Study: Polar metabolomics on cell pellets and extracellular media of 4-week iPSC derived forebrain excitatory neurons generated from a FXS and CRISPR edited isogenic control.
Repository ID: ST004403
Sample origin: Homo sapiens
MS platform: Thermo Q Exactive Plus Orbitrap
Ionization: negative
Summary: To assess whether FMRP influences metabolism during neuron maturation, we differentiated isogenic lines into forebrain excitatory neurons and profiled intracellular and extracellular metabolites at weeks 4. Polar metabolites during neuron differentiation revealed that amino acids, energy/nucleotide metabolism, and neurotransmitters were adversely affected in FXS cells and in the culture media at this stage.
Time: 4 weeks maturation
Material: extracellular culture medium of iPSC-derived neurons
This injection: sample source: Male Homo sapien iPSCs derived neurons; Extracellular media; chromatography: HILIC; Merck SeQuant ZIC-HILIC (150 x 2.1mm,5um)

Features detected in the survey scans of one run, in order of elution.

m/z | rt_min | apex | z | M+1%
254.116 | 5.09 | 1.2e5 | - | -
265.121 | 5.09 | 1.2e5 | - | -
112.014 | 5.09 | 1.2e5 | - | -
284.127 | 5.09 | 1.2e5 | - | -
154.025 | 5.09 | 1.1e5 | - | -
245.116 | 5.09 | 1.1e5 | - | -
286.106 | 5.09 | 1.0e5 | - | -
280.132 | 5.09 | 1.0e5 | - | -
293.116 | 5.09 | 1.0e5 | - | -
228.053 | 5.09 | 9.7e4 | - | -
183.067 | 5.12 | 7.8e5 | - | -
164.046 | 5.12 | 7.7e5 | - | -
185.083 | 5.12 | 7.5e5 | - | -
161.082 | 5.12 | 7.2e5 | - | -
212.094 | 5.12 | 6.8e5 | - | -
174.066 | 5.12 | 6.7e5 | - | -
228.089 | 5.12 | 6.5e5 | - | -
156.056 | 5.12 | 6.3e5 | - | -
119.060 | 5.12 | 6.2e5 | - | -
188.057 | 5.12 | 6.1e5 | - | -
200.057 | 5.12 | 5.8e5 | - | -
155.035 | 5.12 | 5.6e5 | - | -
135.067 | 5.12 | 5.6e5 | - | -
174.078 | 5.12 | 5.6e5 | - | -
142.040 | 5.12 | 5.5e5 | - | -
211.073 | 5.12 | 5.2e5 | - | -
162.078 | 5.12 | 5.2e5 | - | -
158.071 | 5.12 | 5.1e5 | - | -
151.050 | 5.12 | 5.0e5 | - | -
203.093 | 5.12 | 4.9e5 | - | -
159.030 | 5.12 | 4.8e5 | - | -
169.051 | 5.12 | 4.8e5 | - | -
255.100 | 5.12 | 4.6e5 | - | -
205.073 | 5.12 | 4.6e5 | - | -
158.035 | 5.12 | 4.6e5 | - | -
199.073 | 5.12 | 4.4e5 | - | -
239.105 | 5.12 | 4.4e5 | - | -
241.084 | 5.12 | 4.3e5 | - | -
151.062 | 5.12 | 4.2e5 | - | -
162.030 | 5.12 | 4.1e5 | - | -
193.072 | 5.12 | 4.1e5 | - | -
135.019 | 5.12 | 4.0e5 | - | -
203.057 | 5.12 | 4.0e5 | - | -
199.062 | 5.12 | 3.9e5 | - | -
177.041 | 5.12 | 3.9e5 | - | -
182.046 | 5.12 | 3.8e5 | - | -
176.046 | 5.12 | 3.6e5 | - | -
185.046 | 5.12 | 3.6e5 | - | -
188.093 | 5.12 | 3.5e5 | - | -
242.105 | 5.12 | 3.5e5 | - | -
218.068 | 5.12 | 3.3e5 | - | -
170.046 | 5.12 | 3.3e5 | - | -
224.094 | 5.12 | 3.2e5 | - | -
217.073 | 5.12 | 3.1e5 | - | -
232.084 | 5.12 | 3.1e5 | - | -
115.029 | 5.12 | 3.1e5 | - | -
146.046 | 5.12 | 3.0e5 | - | -
172.051 | 5.12 | 3.0e5 | - | -
149.035 | 5.12 | 2.9e5 | - | -
197.083 | 5.12 | 2.9e5 | - | -
213.078 | 5.12 | 2.9e5 | - | -
223.074 | 5.12 | 2.8e5 | - | -
212.057 | 5.12 | 2.8e5 | - | -
252.100 | 5.12 | 2.7e5 | - | -
215.093 | 5.12 | 2.7e5 | - | -
219.088 | 5.12 | 2.7e5 | - | -
269.116 | 5.12 | 2.4e5 | - | -
190.062 | 5.12 | 2.4e5 | - | -
244.084 | 5.12 | 2.3e5 | - | -
266.116 | 5.12 | 2.3e5 | - | -
108.032 | 5.12 | 2.3e5 | - | -
149.082 | 5.12 | 2.2e5 | - | -
195.067 | 5.12 | 2.1e5 | - | -
215.068 | 5.12 | 2.1e5 | - | -
220.084 | 5.12 | 2.1e5 | - | -
222.078 | 5.12 | 2.1e5 | - | -
217.084 | 5.12 | 2.0e5 | - | -
126.019 | 5.12 | 2.0e5 | - | -
181.051 | 5.12 | 2.0e5 | - | -
246.100 | 5.12 | 2.0e5 | - | -
124.014 | 5.12 | 1.9e5 | - | -
71.012 | 5.12 | 1.9e5 | - | -
215.057 | 5.12 | 1.9e5 | - | -
188.082 | 5.12 | 1.9e5 | - | -
231.100 | 5.12 | 1.9e5 | - | -
174.041 | 5.12 | 1.8e5 | - | -
168.041 | 5.12 | 1.8e5 | - | -
226.084 | 5.12 | 1.8e5 | - | -
201.041 | 5.12 | 1.8e5 | - | -
238.085 | 5.12 | 1.8e5 | - | -
197.058 | 5.12 | 1.7e5 | - | -
253.121 | 5.12 | 1.7e5 | - | -
244.120 | 5.12 | 1.7e5 | - | -
234.100 | 5.12 | 1.6e5 | - | -
241.121 | 5.12 | 1.6e5 | - | -
249.089 | 5.12 | 1.6e5 | - | -
181.072 | 5.12 | 1.6e5 | - | -
216.052 | 5.12 | 1.6e5 | - | -
182.056 | 5.12 | 1.5e5 | - | -
167.045 | 5.12 | 1.5e5 | - | -
221.068 | 5.12 | 1.4e5 | - | -
194.056 | 5.12 | 1.4e5 | - | -
189.089 | 5.12 | 1.4e5 | - | -
199.098 | 5.12 | 1.3e5 | - | -
235.074 | 5.12 | 1.2e5 | - | -
263.105 | 5.12 | 1.2e5 | - | -
207.052 | 5.12 | 1.2e5 | - | -
252.090 | 5.12 | 1.1e5 | - | -
308.127 | 5.12 | 1.1e5 | - | -
265.084 | 5.12 | 1.1e5 | - | -
271.132 | 5.12 | 1.1e5 | - | -
283.131 | 5.12 | 1.1e5 | - | -
290.116 | 5.12 | 1.1e5 | - | -
272.115 | 5.12 | 1.0e5 | - | -
223.083 | 5.12 | 1.0e5 | - | -
305.127 | 5.12 | 9.9e4 | - | -
236.094 | 5.12 | 9.8e4 | - | -
233.104 | 5.12 | 9.6e4 | - | -
260.115 | 5.12 | 9.4e4 | - | -
224.058 | 5.12 | 9.2e4 | - | -
303.111 | 5.12 | 9.0e4 | - | -
243.089 | 5.12 | 8.7e4 | - | -
262.095 | 5.12 | 8.6e4 | - | -
266.080 | 5.12 | 8.6e4 | - | -
321.122 | 5.12 | 8.6e4 | - | -
91.027 | 5.16 | 7.6e5 | - | -
121.029 | 5.16 | 6.5e5 | - | -
89.051 | 5.16 | 2.2e5 | - | -
143.070 | 5.16 | 1.5e5 | - | -
249.049 | 5.16 | 1.4e5 | - | -
113.023 | 5.16 | 1.2e5 | - | -
162.959 | 5.16 | 1.2e5 | - | -
317.149 | 5.16 | 1.2e5 | - | -
137.023 | 5.16 | 9.2e4 | - | -
73.028 | 5.19 | 3.3e5 | - | -
100.984 | 5.19 | 1.3e5 | - | -
166.025 | 5.19 | 9.3e4 | - | -
84.027 | 5.21 | 2.6e5 | - | -
92.032 | 5.21 | 2.3e5 | - | -
226.109 | 5.21 | 1.5e5 | - | -
160.087 | 5.21 | 1.0e5 | - | -
179.093 | 5.21 | 1.0e5 | - | -
139.014 | 5.21 | 9.3e4 | - | -
226.073 | 5.24 | 3.0e5 | - | -
283.164 | 5.24 | 1.6e5 | 1 | 7
99.055 | 5.24 | 1.5e5 | - | -
215.064 | 5.24 | 1.4e5 | - | -
121.003 | 5.24 | 1.3e5 | - | -
273.111 | 5.24 | 1.2e5 | - | -
130.050 | 5.24 | 1.2e5 | - | -
185.154 | 5.24 | 1.2e5 | - | -
136.039 | 5.24 | 1.1e5 | - | -
84.044 | 5.24 | 1.1e5 | - | -
184.097 | 5.24 | 9.7e4 | - | -
202.109 | 5.24 | 9.0e4 | - | -
112.998 | 5.24 | 8.9e4 | - | -
313.931 | 5.24 | 1.3e5 | - | -
235.953 | 5.26 | 2.7e5 | - | -
212.075 | 5.26 | 1.0e5 | - | -
229.084 | 5.28 | 3.7e5 | - | -
209.949 | 5.28 | 2.4e5 | - | -
219.077 | 5.28 | 2.4e5 | - | -
239.069 | 5.28 | 1.3e5 | - | -
228.053 | 5.28 | 1.2e5 | - | -
229.073 | 5.28 | 9.7e4 | - | -
283.095 | 5.28 | 9.4e4 | - | -
170.082 | 5.28 | 8.5e4 | - | -
233.068 | 5.28 | 8.4e4 | - | -
322.069 | 5.31 | 6.0e5 | - | -
164.057 | 5.31 | 1.0e5 | - | -
299.066 | 5.31 | 1.1e5 | - | -
519.155 | 5.31 | 9.2e4 | - | -
489.035 | 5.33 | 1.4e5 | - | -
411.057 | 5.33 | 6.9e5 | 1 | 15
499.168 | 5.35 | 1.5e5 | - | -
170.996 | 5.35 | 1.2e5 | - | -
213.186 | 5.35 | 1.2e5 | - | -
154.086 | 5.35 | 8.7e4 | - | -
237.208 | 5.36 | 1.1e5 | - | -
152.082 | 5.38 | 1.7e5 | - | -
513.147 | 5.38 | 1.3e5 | - | -
467.182 | 5.38 | 1.3e5 | - | -
171.030 | 5.38 | 1.0e5 | - | -
192.077 | 5.40 | 1.8e5 | - | -
157.086 | 5.40 | 1.6e5 | - | -
133.065 | 5.40 | 1.4e5 | - | -
199.098 | 5.40 | 1.1e5 | - | -
256.084 | 5.40 | 1.0e5 | - | -
236.976 | 5.41 | 2.5e5 | - | -
271.095 | 5.42 | 1.7e5 | - | -
244.120 | 5.42 | 1.6e5 | - | -
458.201 | 5.42 | 1.5e5 | - | -
238.107 | 5.42 | 1.4e5 | - | -
110.071 | 5.42 | 1.3e5 | - | -
234.100 | 5.42 | 1.2e5 | - | -
280.096 | 5.42 | 1.2e5 | - | -
245.080 | 5.42 | 1.1e5 | - | -
270.100 | 5.42 | 8.7e4 | - | -
134.046 | 5.45 | 4.1e5 | - | -
80.964 | 5.47 | 6.2e5 | - | -
97.044 | 5.47 | 1.8e5 | - | -
236.079 | 5.47 | 1.5e5 | - | -
270.112 | 5.47 | 1.3e5 | - | -
144.066 | 5.47 | 1.2e5 | - | -
237.118 | 5.48 | 5.0e5 | - | -
237.059 | 5.48 | 3.6e5 | - | -
237.129 | 5.52 | 5.0e5 | - | -
448.180 | 5.52 | 2.7e5 | - | -
253.086 | 5.52 | 3.6e5 | - | -
713.291 | 5.54 | 4.0e5 | - | -
130.133 | 5.54 | 3.2e5 | - | -
93.970 | 5.54 | 2.6e5 | - | -
479.193 | 5.54 | 1.6e5 | - | -
80.964 | 5.57 | 6.3e5 | - | -
130.096 | 5.57 | 5.4e5 | - | -
130.076 | 5.57 | 5.4e5 | - | -
241.085 | 5.57 | 2.6e5 | - | -
251.071 | 5.57 | 2.5e5 | - | -
106.979 | 5.57 | 2.0e5 | - | -
129.031 | 5.57 | 1.7e5 | - | -
267.066 | 5.57 | 1.6e5 | - | -
237.064 | 5.59 | 7.7e5 | - | -
76.969 | 5.59 | 6.6e5 | - | -
130.094 | 5.59 | 6.1e5 | - | -
130.038 | 5.59 | 5.9e5 | - | -
299.092 | 5.59 | 5.7e5 | - | -
171.102 | 5.59 | 2.0e5 | - | -
158.081 | 5.61 | 3.3e5 | - | -
97.045 | 5.61 | 1.9e5 | - | -
87.089 | 5.61 | 1.4e5 | - | -
473.175 | 5.62 | 2.3e5 | - | -
149.046 | 5.64 | 7.4e5 | - | -
237.211 | 5.64 | 5.7e5 | - | -
128.071 | 5.64 | 4.8e5 | - | -
225.089 | 5.64 | 4.4e5 | - | -
108.055 | 5.64 | 4.4e5 | - | -
203.093 | 5.64 | 3.9e5 | - | -
196.062 | 5.64 | 3.8e5 | - | -
200.093 | 5.64 | 3.4e5 | - | -
243.100 | 5.64 | 3.3e5 | - | -
228.089 | 5.64 | 3.1e5 | - | -
252.101 | 5.64 | 2.5e5 | - | -
193.065 | 5.64 | 2.3e5 | - | -
258.099 | 5.64 | 1.7e5 | - | -
165.074 | 5.64 | 1.4e5 | - | -
230.068 | 5.64 | 1.2e5 | - | -
184.097 | 5.64 | 1.1e5 | - | -
231.101 | 5.64 | 1.1e5 | - | -
249.089 | 5.64 | 1.5e5 | - | -
418.116 | 5.64 | 1.1e5 | - | -
173.046 | 5.66 | 6.9e5 | - | -
137.103 | 5.66 | 4.3e5 | - | -
117.019 | 5.66 | 4.2e5 | - | -
135.055 | 5.66 | 4.0e5 | - | -
79.953 | 5.66 | 3.3e5 | - | -
94.029 | 5.66 | 3.2e5 | - | -
242.104 | 5.66 | 2.4e5 | - | -
205.159 | 5.66 | 2.4e5 | - | -
232.084 | 5.66 | 1.3e5 | - | -
241.092 | 5.66 | 8.6e4 | - | -
237.062 | 5.66 | 1.7e5 | - | -
260.077 | 5.68 | 1.0e5 | - | -
473.134 | 5.68 | 8.8e4 | - | -
91.039 | 5.71 | 2.4e5 | - | -
269.213 | 5.71 | 1.0e5 | - | -
142.086 | 5.73 | 6.3e5 | - | -
80.964 | 5.73 | 5.9e5 | - | -
516.224 | 5.75 | 2.5e5 | 1 | 22
458.201 | 5.75 | 2.0e5 | - | -
524.122 | 5.75 | 1.9e5 | - | -
204.079 | 5.75 | 1.5e5 | - | -
423.156 | 5.75 | 1.5e5 | - | -
159.092 | 5.75 | 1.4e5 | - | -
116.049 | 5.78 | 7.1e5 | 1 | 14
158.046 | 5.78 | 4.1e5 | - | -
96.055 | 5.78 | 4.1e5 | - | -
117.019 | 5.78 | 3.2e5 | - | -
137.046 | 5.78 | 2.3e5 | - | -
142.065 | 5.78 | 2.3e5 | - | -
224.094 | 5.78 | 2.1e5 | - | -
243.100 | 5.78 | 2.0e5 | - | -
241.084 | 5.78 | 1.8e5 | - | -
257.115 | 5.78 | 1.6e5 | - | -
154.057 | 5.78 | 1.6e5 | - | -
253.085 | 5.78 | 1.5e5 | - | -
223.073 | 5.78 | 1.5e5 | - | -
157.086 | 5.78 | 1.4e5 | - | -
126.019 | 5.78 | 1.2e5 | - | -
269.116 | 5.78 | 1.2e5 | - | -
757.254 | 5.78 | 1.1e5 | - | -
123.044 | 5.78 | 1.1e5 | - | -
244.083 | 5.78 | 1.1e5 | - | -
246.100 | 5.78 | 1.1e5 | - | -
144.019 | 5.78 | 1.0e5 | - | -
227.068 | 5.78 | 1.0e5 | - | -
249.089 | 5.78 | 1.0e5 | - | -
226.110 | 5.78 | 9.6e4 | - | -
231.100 | 5.78 | 9.1e4 | - | -
296.127 | 5.78 | 9.0e4 | - | -
121.059 | 5.78 | 8.9e4 | - | -
234.100 | 5.78 | 8.8e4 | - | -
226.084 | 5.78 | 8.6e4 | - | -
199.098 | 5.78 | 8.5e4 | - | -
525.120 | 5.78 | 7.4e5 | 1 | 24
150.039 | 5.80 | 2.4e5 | - | -
518.132 | 5.80 | 2.3e5 | - | -
513.147 | 5.80 | 1.7e5 | - | -
157.076 | 5.80 | 1.4e5 | - | -
158.060 | 5.82 | 5.2e5 | - | -
176.002 | 5.82 | 4.3e5 | - | -
144.045 | 5.82 | 4.1e5 | - | -
419.043 | 5.82 | 2.0e5 | 1 | 17
205.088 | 5.82 | 1.3e5 | - | -
723.245 | 5.82 | 1.0e5 | - | -
185.056 | 5.82 | 1.0e5 | - | -
407.173 | 5.83 | 1.0e5 | - | -
239.105 | 5.85 | 1.5e5 | - | -
144.029 | 5.85 | 9.1e4 | - | -
139.006 | 5.85 | 8.6e4 | - | -
416.098 | 5.85 | 8.6e4 | - | -
463.164 | 5.85 | 5.6e5 | 1 | 22
429.155 | 5.85 | 2.8e5 | 1 | 36
490.185 | 5.85 | 9.2e4 | - | -
146.045 | 5.87 | 6.3e5 | - | -
305.032 | 5.87 | 3.6e5 | - | -
124.990 | 5.87 | 1.6e5 | - | -
322.069 | 5.87 | 1.4e5 | - | -
494.193 | 5.87 | 1.1e5 | - | -
491.112 | 5.87 | 1.1e5 | 1 | 26
689.236 | 5.87 | 9.2e4 | 1 | 27
375.135 | 5.88 | 2.0e5 | 1 | 17
489.035 | 5.90 | 2.7e5 | - | -
119.034 | 5.90 | 1.3e5 | - | -
414.171 | 5.90 | 8.7e4 | - | -
377.048 | 5.90 | 1.4e5 | - | -
225.064 | 5.92 | 4.5e5 | 1 | 14
103.998 | 5.92 | 1.2e5 | - | -
94.040 | 5.92 | 8.5e4 | - | -
93.045 | 5.94 | 5.2e5 | - | -
117.020 | 5.94 | 2.0e5 | - | -
76.003 | 5.94 | 1.9e5 | - | -
256.094 | 5.94 | 1.7e5 | - | -
76.987 | 5.94 | 9.4e4 | - | -
278.125 | 5.95 | 1.7e5 | 1 | 7
265.057 | 5.95 | 1.3e5 | - | -
213.078 | 5.97 | 1.4e5 | - | -
132.039 | 5.97 | 1.2e5 | - | -
106.048 | 5.97 | 1.1e5 | - | -
137.071 | 5.97 | 1.1e5 | - | -
146.024 | 5.99 | 1.6e5 | - | -
299.066 | 6.00 | 9.5e4 | - | -
242.078 | 6.02 | 2.2e5 | 1 | 4
117.019 | 6.02 | 1.7e5 | - | -
99.008 | 6.02 | 9.3e4 | - | -
161.008 | 6.02 | 8.7e4 | - | -
203.057 | 6.04 | 1.2e5 | - | -
172.051 | 6.04 | 1.1e5 | - | -
190.062 | 6.04 | 1.1e5 | - | -
118.004 | 6.04 | 1.0e5 | - | -
170.046 | 6.04 | 9.2e4 | - | -
207.088 | 6.04 | 8.8e4 | - | -
162.066 | 6.06 | 7.5e5 | 1 | 9
90.008 | 6.06 | 7.3e5 | - | -
95.024 | 6.06 | 7.0e5 | - | -
147.067 | 6.06 | 6.8e5 | - | -
110.035 | 6.06 | 6.5e5 | - | -
144.056 | 6.06 | 6.4e5 | - | -
189.077 | 6.06 | 6.3e5 | - | -
146.035 | 6.06 | 5.2e5 | - | -
173.082 | 6.06 | 4.4e5 | - | -
125.035 | 6.06 | 4.2e5 | - | -
119.024 | 6.06 | 4.0e5 | - | -
202.073 | 6.06 | 3.8e5 | - | -
184.062 | 6.06 | 3.7e5 | - | -
160.051 | 6.06 | 3.7e5 | - | -
185.083 | 6.06 | 3.6e5 | - | -
116.024 | 6.06 | 3.5e5 | - | -
200.094 | 6.06 | 3.3e5 | - | -
213.089 | 6.06 | 3.2e5 | - | -
114.018 | 6.06 | 3.2e5 | - | -
161.082 | 6.06 | 3.2e5 | - | -
210.078 | 6.06 | 3.1e5 | - | -
190.073 | 6.06 | 2.9e5 | - | -
152.046 | 6.06 | 2.8e5 | - | -
214.073 | 6.06 | 2.7e5 | - | -
183.067 | 6.06 | 2.7e5 | - | -
117.020 | 6.06 | 2.6e5 | - | -
89.013 | 6.06 | 2.5e5 | - | -
123.019 | 6.06 | 2.5e5 | - | -
135.030 | 6.06 | 2.3e5 | - | -
139.050 | 6.06 | 2.3e5 | - | -
142.040 | 6.06 | 2.3e5 | - | -
165.077 | 6.06 | 2.3e5 | - | -
94.003 | 6.06 | 2.3e5 | - | -
138.030 | 6.06 | 2.2e5 | - | -
164.046 | 6.06 | 2.2e5 | - | -
127.050 | 6.06 | 2.1e5 | - | -
158.071 | 6.06 | 2.0e5 | - | -
178.061 | 6.06 | 2.0e5 | - | -
158.035 | 6.06 | 1.9e5 | - | -
